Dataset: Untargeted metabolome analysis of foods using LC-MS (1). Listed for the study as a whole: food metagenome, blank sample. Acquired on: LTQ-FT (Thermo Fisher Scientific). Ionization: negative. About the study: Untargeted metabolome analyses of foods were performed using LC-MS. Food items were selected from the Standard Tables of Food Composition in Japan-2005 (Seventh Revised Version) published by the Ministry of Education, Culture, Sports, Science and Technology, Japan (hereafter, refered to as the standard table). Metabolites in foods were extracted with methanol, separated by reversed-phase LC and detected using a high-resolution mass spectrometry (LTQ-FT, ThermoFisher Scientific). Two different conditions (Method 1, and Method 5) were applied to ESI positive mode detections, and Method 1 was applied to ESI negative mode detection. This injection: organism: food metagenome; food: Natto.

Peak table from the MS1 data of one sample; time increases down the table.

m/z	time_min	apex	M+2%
697.251	41.42	1.0e5	-
807.310	41.42	8.4e4	-
981.233	41.45	1.7e5	16
964.837	41.45	1.1e5	-
880.230	41.45	1.0e5	-
879.313	41.45	1.0e5	-
779.303	41.45	5.8e4	-
1247.330	41.48	2.0e5	27
840.300	41.48	1.8e5	15
794.315	41.48	1.4e5	-
1039.272	41.48	1.3e5	-
1247.832	41.48	1.2e5	-
567.352	41.48	9.1e4	-
1128.646	41.48	8.2e4	-
959.688	41.48	8.0e4	-
561.199	41.48	7.5e4	-
424.188	41.48	7.2e4	-
961.279	41.48	7.1e4	-
659.246	41.48	7.0e4	-
372.178	41.51	2.9e5	-
788.290	41.51	2.1e5	-
592.243	41.51	1.4e5	-
613.836	41.51	1.1e5	-
690.564	41.51	9.6e4	-
1186.500	41.51	8.0e4	-
552.454	41.51	6.8e4	-
669.162	41.51	5.9e4	-
545.167	41.55	2.6e5	-
969.448	41.55	1.8e5	24
1142.520	41.55	1.3e5	-
721.306	41.55	9.5e4	-
749.294	41.55	7.2e4	-
632.199	41.55	6.6e4	-
690.579	41.57	1.1e5	-
843.105	41.57	1.0e5	-
562.956	41.57	9.7e4	-
517.721	41.57	8.1e4	-
646.214	41.57	6.9e4	-
771.405	41.60	2.6e5	-
1123.604	41.60	9.1e4	-
750.211	41.60	8.4e4	-
563.838	41.60	7.1e4	-
1120.626	41.60	7.1e4	-
747.095	41.60	7.0e4	-
748.650	41.60	6.9e4	-
1127.652	41.60	6.8e4	-
1124.128	41.60	6.6e4	-
1122.374	41.60	6.0e4	-
397.078	41.60	5.9e4	-
588.304	41.63	1.1e5	-
690.573	41.63	1.1e5	-
576.305	41.63	1.0e5	-
789.226	41.63	7.8e4	-
552.461	41.63	6.6e4	-
560.325	41.63	6.3e4	-
660.337	41.63	6.2e4	-
991.459	41.63	5.6e4	-
625.357	41.66	2.6e5	-
907.232	41.66	2.4e5	15
586.346	41.66	2.3e5	-
1147.532	41.66	1.2e5	23
887.428	41.66	1.1e5	-
613.845	41.66	1.0e5	-
1186.474	41.66	8.3e4	-
941.348	41.66	7.3e4	-
906.459	41.69	1.3e5	-
592.735	41.69	1.0e5	-
822.310	41.71	2.0e5	14
471.283	41.71	1.6e5	-
801.416	41.71	1.4e5	-
651.300	41.71	1.4e5	-
920.402	41.71	1.1e5	-
920.438	41.71	6.6e4	-
557.310	41.73	1.3e5	-
648.289	41.73	1.1e5	-
543.316	41.73	6.8e4	-
1185.495	41.76	2.4e5	16
764.304	41.76	1.0e5	-
1013.481	41.76	7.2e4	-
1279.553	41.78	3.1e5	23
599.341	41.78	1.6e5	-
995.407	41.78	6.8e4	-
364.188	41.78	6.7e4	-
852.321	41.78	5.8e4	-
813.405	41.81	1.7e5	-
755.254	41.81	9.9e4	-
617.294	41.81	8.3e4	-
348.193	41.81	7.5e4	-
566.263	41.81	6.3e4	-
1095.575	41.83	1.5e5	23
946.421	41.83	1.0e5	-
690.539	41.83	8.5e4	-
552.437	41.83	6.1e4	-
785.301	41.86	2.8e5	9
690.549	41.86	9.5e4	-
757.375	41.86	8.9e4	-
593.152	41.86	8.9e4	-
639.271	41.86	6.8e4	-
639.157	41.88	1.7e5	-
631.346	41.88	1.2e5	-
613.827	41.88	9.7e4	-
773.405	41.88	5.6e4	-
861.421	41.91	2.0e5	-
672.358	41.91	1.3e5	-
399.262	41.91	9.2e4	-
1254.500	41.91	7.0e4	-
782.443	41.93	2.2e5	9
742.400	41.93	8.7e4	-
1186.477	41.93	8.3e4	-
713.384	41.93	7.9e4	-
327.072	41.96	7.0e4	-
610.357	41.96	6.8e4	-
575.178	41.99	8.1e4	-
498.330	41.99	7.3e4	-
754.400	41.99	7.0e4	-
1011.243	42.02	2.9e5	15
1405.600	42.02	8.4e4	35
791.321	42.02	5.9e4	-
367.067	42.02	5.7e4	-
283.061	42.05	2.6e5	-
849.321	42.05	1.1e5	15
403.199	42.05	8.3e4	-
890.941	42.05	5.6e4	-
788.362	42.08	2.7e5	9
1285.594	42.08	2.5e5	30
691.331	42.08	1.7e5	-
783.427	42.08	1.0e5	-
342.240	42.11	2.7e5	-
1041.255	42.11	1.9e5	17
316.167	42.11	1.2e5	-
523.257	42.11	6.2e4	-
685.488	42.14	2.9e5	-
601.321	42.14	2.3e5	-
659.414	42.14	8.2e4	-
613.844	42.14	7.5e4	-
852.356	42.16	6.6e4	-
1189.663	42.16	6.5e4	-
855.557	42.16	6.5e4	-
1352.789	42.16	5.8e4	-
556.299	42.16	5.7e4	-
623.256	42.19	7.1e4	-
250.072	42.19	5.7e4	-
854.323	42.19	5.7e4	-
807.391	42.21	1.6e5	-
406.235	42.24	9.8e4	-
690.554	42.24	9.7e4	-
613.828	42.24	9.4e4	-
649.284	42.24	9.2e4	-
1233.665	42.24	7.3e4	-
459.265	42.24	7.3e4	-
789.203	42.24	7.1e4	-
552.445	42.24	6.3e4	-
1146.621	42.24	6.2e4	-
659.342	42.26	1.5e5	-
618.297	42.26	1.5e5	-
349.012	42.26	1.2e5	-
558.315	42.26	1.1e5	-
620.331	42.26	1.0e5	-
1347.725	42.28	7.8e4	31
392.183	42.31	2.9e5	-
556.263	42.31	1.2e5	-
1232.662	42.31	1.2e5	-
957.449	42.31	9.5e4	18
900.437	42.31	5.7e4	-
799.422	42.36	2.6e5	8
1008.491	42.36	1.2e5	14
477.272	42.36	8.6e4	-
967.529	42.36	6.8e4	-
841.432	42.36	6.5e4	-
311.140	42.36	6.5e4	-
414.261	42.36	6.4e4	-
857.265	42.36	5.8e4	-
690.567	42.36	5.7e4	-
349.012	42.39	1.7e5	-
1189.490	42.39	1.6e5	30
540.304	42.39	8.8e4	-
580.242	42.39	6.6e4	-
613.831	42.42	8.1e4	-
805.339	42.42	5.6e4	-
700.408	42.45	1.9e5	-
643.331	42.45	9.6e4	-
686.373	42.45	8.3e4	-
725.882	42.45	7.6e4	-
613.845	42.45	7.0e4	-
1452.774	42.45	5.9e4	-
637.263	42.47	1.5e5	-
540.341	42.47	6.3e4	-
574.293	42.50	1.6e5	-
657.346	42.50	9.6e4	-
491.214	42.50	6.6e4	-
1286.684	42.53	8.4e4	31
546.294	42.56	9.0e4	-
690.542	42.56	8.0e4	-
514.325	42.56	6.7e4	-
921.422	42.56	6.1e4	-
413.277	42.58	1.0e5	-
753.457	42.61	1.3e5	-
1013.481	42.61	6.3e4	-
906.459	42.61	6.3e4	-
349.012	42.64	2.0e5	-
885.364	42.64	1.8e5	14
755.205	42.64	9.8e4	-
604.336	42.64	6.6e4	-
601.321	42.66	2.1e5	-
470.299	42.66	1.7e5	-
818.431	42.66	1.4e5	-
533.224	42.66	7.8e4	-
522.258	42.69	1.2e5	-
656.461	42.69	1.1e5	-
585.326	42.69	1.0e5	-
690.445	42.69	8.7e4	-
1105.225	42.69	5.8e4	-
556.336	42.69	5.7e4	-
827.417	42.72	1.5e5	-
606.279	42.72	1.1e5	-
1011.513	42.72	9.1e4	-
928.501	42.72	8.9e4	-
613.805	42.72	7.9e4	-
671.326	42.72	6.4e4	-
1182.583	42.72	6.2e4	-
783.396	42.72	5.8e4	-
789.174	42.75	6.3e4	-
313.214	42.77	2.6e5	-
815.432	42.77	2.6e5	-
1064.639	42.77	1.0e5	-
1069.520	42.77	6.7e4	-
844.359	42.77	5.6e4	-
885.130	42.80	9.2e4	-
500.252	42.80	6.9e4	-
556.372	42.80	5.7e4	-
627.434	42.83	2.5e5	-
882.459	42.83	2.3e5	12
609.326	42.83	1.8e5	-
958.294	42.83	8.9e4	-
827.453	42.83	7.2e4	-
663.233	42.83	6.6e4	-
712.389	42.86	2.5e5	-
756.255	42.86	1.5e5	-
836.359	42.86	7.9e4	-
837.344	42.86	7.5e4	-
699.031	42.86	7.4e4	-
948.397	42.86	6.0e4	-
659.305	42.89	2.6e5	6
406.235	42.89	2.5e5	-
971.523	42.89	1.9e5	18
729.885	42.91	1.3e5	-
471.283	42.91	7.0e4	-
670.273	42.94	2.9e5	8
510.330	42.94	9.6e4	-
620.330	42.94	9.5e4	-
982.382	42.97	1.2e5	-
1169.572	42.97	8.6e4	-
768.322	42.97	7.2e4	-
789.205	42.97	6.0e4	-
586.310	42.97	5.8e4	-
600.325	43.00	1.9e5	-
275.104	43.00	1.2e5	-
690.569	43.00	6.2e4	-
613.843	43.00	5.7e4	-
718.297	43.03	2.5e5	-
747.358	43.03	1.9e5	-
940.516	43.03	7.7e4	-
406.199	43.03	7.4e4	-
398.172	43.06	1.3e5	-
690.543	43.06	8.6e4	-
926.501	43.06	7.5e4	-
542.320	43.08	1.2e5	-
485.203	43.08	1.2e5	-
783.427	43.08	1.0e5	-
1437.605	43.08	9.1e4	-
886.946	43.08	7.2e4	-
821.406	43.11	2.1e5	-
467.168	43.11	1.5e5	-
611.126	43.11	7.3e4	-
861.437	43.11	5.9e4	-
497.187	43.17	1.1e5	-
868.378	43.17	9.5e4	-
484.315	43.17	7.3e4	-
433.114	43.17	7.2e4	-
871.443	43.17	5.8e4	-
503.250	43.19	1.3e5	-
910.507	43.19	1.1e5	12
801.416	43.19	9.4e4	-
841.433	43.19	8.5e4	-
1107.505	43.19	6.9e4	-
549.256	43.19	6.1e4	-
590.320	43.24	3.1e5	-
748.352	43.24	1.9e5	-
681.419	43.24	1.5e5	-
690.569	43.24	9.0e4	-
613.842	43.24	8.3e4	-
855.448	43.28	1.9e5	-
425.183	43.28	1.4e5	-
376.224	43.28	1.2e5	-
1148.515	43.28	9.9e4	27
740.457	43.31	1.0e5	-
981.529	43.31	5.6e4	-
641.292	43.34	3.0e5	-
691.331	43.34	1.0e5	-
441.309	43.34	1.0e5	-
713.519	43.34	9.9e4	-
609.147	43.34	6.9e4	-
687.298	43.34	6.4e4	-
552.466	43.34	6.3e4	-
356.256	43.36	2.8e5	-
491.288	43.36	2.1e5	-
1283.596	43.36	2.1e5	24
733.487	43.36	1.7e5	8
673.430	43.36	1.2e5	-
626.232	43.36	9.7e4	-
799.880	43.36	6.1e4	-
693.399	43.38	1.5e5	-
861.401	43.38	1.3e5	-
633.341	43.38	1.1e5	-
606.278	43.38	6.8e4	-
777.286	43.38	6.8e4	-
753.457	43.41	1.1e5	-
613.851	43.41	9.5e4	-
690.582	43.41	9.4e4	-
568.336	43.41	7.8e4	53
836.359	43.41	7.2e4	-
718.789	43.41	7.0e4	-
789.233	43.41	7.0e4	-
947.584	43.44	1.0e5	19
887.526	43.44	6.1e4	-
499.240	43.47	1.2e5	-
776.385	43.47	9.7e4	-
690.554	43.47	9.4e4	-
1058.535	43.47	8.8e4	16
403.199	43.49	1.9e5	-
1141.712	43.49	1.5e5	23
1115.540	43.49	1.2e5	-
974.559	43.49	6.7e4	-
920.372	43.49	6.2e4	-
789.201	43.49	6.0e4	-
552.452	43.49	5.8e4	-
1136.481	43.52	1.1e5	20
602.320	43.55	1.5e5	-
613.832	43.55	8.6e4	-
747.358	43.58	1.2e5	-
542.263	43.58	7.4e4	-
1166.493	43.58	6.6e4	-
569.262	43.58	6.3e4	-
661.357	43.61	1.1e5	-
809.406	43.61	6.5e4	-
845.410	43.64	1.0e5	-
758.410	43.64	7.0e4	-
926.394	43.67	1.6e5	-
928.501	43.67	1.5e5	-
313.214	43.67	1.1e5	-
1267.600	43.67	9.8e4	29
690.559	43.67	7.9e4	-
926.895	43.67	6.9e4	-
524.346	43.70	2.1e5	-
439.293	43.70	2.1e5	-
656.297	43.70	1.8e5	-
633.295	43.70	1.6e5	-
1232.584	43.70	8.4e4	16
679.300	43.70	6.7e4	-
619.310	43.70	6.0e4	-
597.147	43.73	1.3e5	-
592.299	43.73	1.1e5	-
569.367	43.73	1.0e5	-
406.235	43.73	7.4e4	-
415.104	43.76	1.7e5	-
657.383	43.76	1.2e5	-
700.389	43.76	6.7e4	41
714.369	43.76	5.6e4	-
854.464	43.79	1.5e5	-
659.341	43.79	7.8e4	-
752.291	43.79	7.4e4	-
655.224	43.79	6.4e4	-
502.268	43.79	6.3e4	-
853.339	43.79	5.8e4	-
802.903	43.82	1.5e5	-
711.291	43.82	8.1e4	-
599.305	43.85	1.3e5	-
925.400	43.85	6.3e4	-
556.372	43.85	6.1e4	-
841.433	43.88	7.9e4	-
643.367	43.90	1.0e5	-
686.373	43.90	9.2e4	-
763.794	43.90	5.8e4	-
886.490	43.93	2.0e5	13
898.473	43.93	1.8e5	-
433.114	43.93	1.1e5	-
347.198	43.96	1.0e5	-
682.778	43.96	7.4e4	-
997.503	43.96	5.7e4	26
677.173	43.99	1.5e5	-
1366.568	43.99	1.0e5	26
445.246	43.99	9.0e4	-
510.330	43.99	7.7e4	-
629.266	44.02	2.8e5	5
583.261	44.02	1.7e5	-
671.399	44.02	9.8e4	-
609.146	44.05	1.2e5	-
611.341	44.05	1.1e5	-
563.141	44.05	8.3e4	-
613.844	44.05	7.2e4	-
